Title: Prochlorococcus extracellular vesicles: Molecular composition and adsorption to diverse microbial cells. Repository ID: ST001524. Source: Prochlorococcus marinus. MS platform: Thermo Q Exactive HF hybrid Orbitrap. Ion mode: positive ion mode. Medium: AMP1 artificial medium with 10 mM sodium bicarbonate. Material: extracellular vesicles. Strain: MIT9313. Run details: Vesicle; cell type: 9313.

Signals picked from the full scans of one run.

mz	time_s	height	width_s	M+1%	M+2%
213.160	906	3.9e4	21	-	-
119.082	907	5.0e5	9	-	-
113.060	907	4.9e4	89	-	-
208.133	907	3.9e4	44	-	-
262.044	908	2.0e5	181	-	-
447.347	908	3.9e4	14	-	-
178.109	909	3.8e4	13	-	-
148.108	910	7.8e4	26	-	-
205.108	910	3.9e4	15	-	-
449.148	910	3.9e4	7	-	-
133.076	912	4.1e4	118	-	-
115.060	912	3.9e4	25	-	-
519.836	913	6.0e4	196	-	-
223.015	915	1.3e5	223	-	-
632.821	915	8.4e4	104	-	-
145.108	915	5.5e4	41	-	-
206.008	915	5.4e4	180	-	-
684.203	915	4.2e4	11	-	-
220.033	916	4.8e4	206	-	-
181.052	916	3.8e4	8	-	-
91.051	916	3.8e4	21	-	-
103.132	916	3.8e4	49	-	-
184.996	917	3.8e4	23	-	-
205.011	917	1.2e5	225	-	-
142.119	917	6.8e4	6	-	-
527.995	917	4.9e4	82	-	-
478.882	918	2.2e5	195	-	-
153.113	918	5.7e4	127	-	-
146.118	918	4.4e4	53	-	-
157.097	919	5.3e4	164	-	-
264.041	919	4.2e4	35	-	-
157.108	921	4.2e4	70	-	-
236.995	925	7.8e4	236	-	-
165.064	927	1.2e5	9	-	-
221.128	927	3.8e4	15	-	-
514.860	928	3.8e4	18	-	-
161.980	929	3.0e5	235	-	-
746.763	929	5.3e4	107	-	-
144.081	931	4.3e4	31	-	-
114.055	931	4.2e4	72	-	-
432.238	931	4.0e4	7	-	-
115.060	932	4.6e4	7	-	-
181.052	932	3.9e4	22	-	-
245.186	933	4.7e4	114	-	-
162.103	933	5.1e4	97	-	-
494.859	935	4.1e4	47	-	-
192.138	935	4.0e4	83	-	-
242.000	937	6.1e4	150	-	-
100.040	937	5.0e4	137	-	-
210.058	938	5.9e4	223	-	-
186.222	938	3.9e4	18	-	-
104.082	939	4.7e4	63	-	-
190.957	939	3.7e4	39	-	-
163.075	940	4.8e4	84	-	-
527.995	940	4.3e4	5	-	-
313.143	940	4.2e4	34	-	-
180.113	940	4.1e4	18	-	-
495.856	940	3.8e4	26	-	-
423.929	941	4.5e4	52	-	-
96.081	942	4.7e4	145	-	-
538.164	943	4.3e4	20	-	-
188.958	943	3.9e4	8	-	-
142.119	944	6.6e4	29	-	-
163.978	944	4.9e4	151	-	-
318.905	944	3.9e4	29	-	-
124.076	945	3.8e4	40	-	-
158.027	945	3.8e4	8	-	-
224.020	946	4.3e4	129	-	-
119.082	947	4.5e5	5	-	-
142.123	947	4.2e4	10	-	-
139.050	947	3.9e4	10	-	-
188.093	948	4.7e4	127	-	-
89.035	948	4.0e4	63	-	-
225.196	949	4.3e4	88	-	-
177.077	949	4.3e4	11	-	-
242.223	950	5.1e4	133	-	-
828.766	951	6.3e4	152	-	-
128.118	952	1.6e5	85	-	-
207.073	952	3.9e4	6	-	-
115.059	953	6.7e4	69	-	-
354.337	954	4.6e4	10	-	-
866.711	954	4.6e4	80	-	-
474.824	954	4.0e4	29	-	-
479.878	955	2.4e5	197	-	-
493.858	955	2.2e5	205	18	-
452.844	955	1.2e5	161	-	-
438.864	955	1.0e5	146	-	-
648.785	955	8.8e4	71	-	-
730.793	955	7.2e4	95	-	-
437.909	955	3.9e4	8	-	-
162.981	955	3.7e4	9	-	-
105.074	957	4.1e4	18	-	-
114.055	958	4.2e4	64	-	-
244.001	958	3.9e4	20	-	-
415.211	958	3.8e4	33	-	-
181.014	959	6.0e4	17	-	-
610.185	960	3.1e5	4	-	-
199.180	960	1.7e5	6	-	-
391.285	960	1.2e5	207	-	-
187.126	960	1.0e5	6	-	-
684.203	960	6.3e4	13	-	-
180.159	960	4.7e4	64	-	-
324.963	961	4.2e4	71	-	-
186.160	961	3.9e4	11	-	-
118.123	962	3.4e5	703	-	-
130.159	962	1.2e5	329	-	-
164.930	963	5.1e4	249	-	-
142.123	964	4.3e4	37	-	-
167.048	964	3.8e4	21	-	-
164.093	964	7.8e4	10	-	-
144.113	964	4.5e4	57	-	-
113.108	965	7.3e4	47	-	-
117.070	965	4.6e4	76	-	-
192.138	965	3.9e4	23	-	-
177.958	966	7.1e4	153	-	-
423.929	966	4.2e4	37	-	-
195.088	966	4.0e4	75	-	-
556.812	967	3.2e5	160	-	-
670.764	967	6.7e4	52	-	-
272.970	967	5.0e4	133	-	-
84.045	967	4.8e4	120	-	-
177.077	967	4.8e4	49	-	-
874.702	967	4.5e4	52	-	-
113.046	967	4.4e4	105	-	-
196.017	967	4.3e4	19	-	-
139.050	967	4.2e4	11	-	-
129.070	967	4.1e4	70	-	-
103.132	968	4.8e4	101	-	-
181.052	968	3.9e4	23	-	-
753.755	969	6.9e4	115	-	-
163.123	969	3.9e4	61	-	-
234.077	971	3.9e4	10	-	-
457.841	971	3.8e4	8	-	-
422.927	972	2.0e5	245	-	-
550.807	972	1.5e5	154	-	-
752.753	972	1.5e5	119	-	-
654.784	972	1.3e5	106	43	-
500.864	972	8.9e4	61	-	-
261.014	972	8.3e4	152	-	-
695.804	972	7.3e4	111	-	-
438.379	972	4.8e4	8	-	-
754.754	973	9.1e4	85	-	-
480.880	973	5.1e4	21	-	-
162.981	973	3.9e4	7	-	-
115.060	974	7.3e4	18	-	-
186.160	974	3.8e4	7	-	-
471.888	974	3.7e4	8	-	-
458.850	975	2.1e5	160	-	-
165.064	975	1.3e5	10	-	-
711.781	975	5.2e4	81	-	-
88.087	975	4.2e4	57	-	-
437.909	975	3.9e4	60	-	-
558.811	976	1.0e5	128	-	-
224.018	976	3.7e4	25	-	-
139.098	977	3.0e5	56	-	-
165.077	977	6.3e4	8	-	-
107.061	977	4.2e4	33	-	-
557.813	978	9.0e4	121	-	-
126.077	978	6.4e4	26	-	-
146.118	978	4.7e4	34	-	-
313.143	978	3.8e4	17	-	-
158.097	979	4.9e4	56	-	-
415.211	979	4.3e4	14	-	-
320.965	979	4.0e4	12	-	-
697.802	980	4.1e4	24	-	-
656.776	981	6.0e4	63	-	-
698.746	981	4.8e4	87	-	-
251.991	981	3.9e4	7	-	-
178.109	981	3.8e4	26	-	-
144.081	982	3.8e4	22	-	-
774.732	983	1.2e5	113	-	-
776.728	983	7.2e4	54	-	-
872.706	983	6.3e4	114	-	-
790.708	983	6.2e4	55	-	-
216.086	983	5.2e4	83	-	-
207.073	983	4.3e4	36	-	-
894.682	983	4.0e4	28	-	-
768.734	984	8.0e4	81	-	-
796.713	984	7.1e4	76	-	-
850.734	984	6.3e4	105	-	-
180.113	984	4.2e4	38	-	-
205.108	985	4.4e4	19	-	-
353.936	985	4.0e4	23	-	-
438.905	985	3.9e4	27	-	-
124.076	986	4.4e4	32	-	-
245.201	990	4.2e4	48	-	-
798.707	991	4.5e4	47	-	-
164.093	992	7.1e4	6	-	-
271.283	992	4.9e4	25	-	-
210.072	992	3.8e4	8	-	-
421.931	993	2.1e5	245	-	-
599.825	993	8.0e4	57	-	-
598.828	993	6.7e4	82	-	-
812.685	993	4.2e4	62	-	-
474.824	993	3.9e4	27	-	-
94.547	994	9.8e4	29	-	-
113.060	994	5.1e4	162	-	-
555.858	994	4.5e4	7	-	-
733.752	994	4.2e4	26	-	-
100.040	995	4.0e4	18	-	-
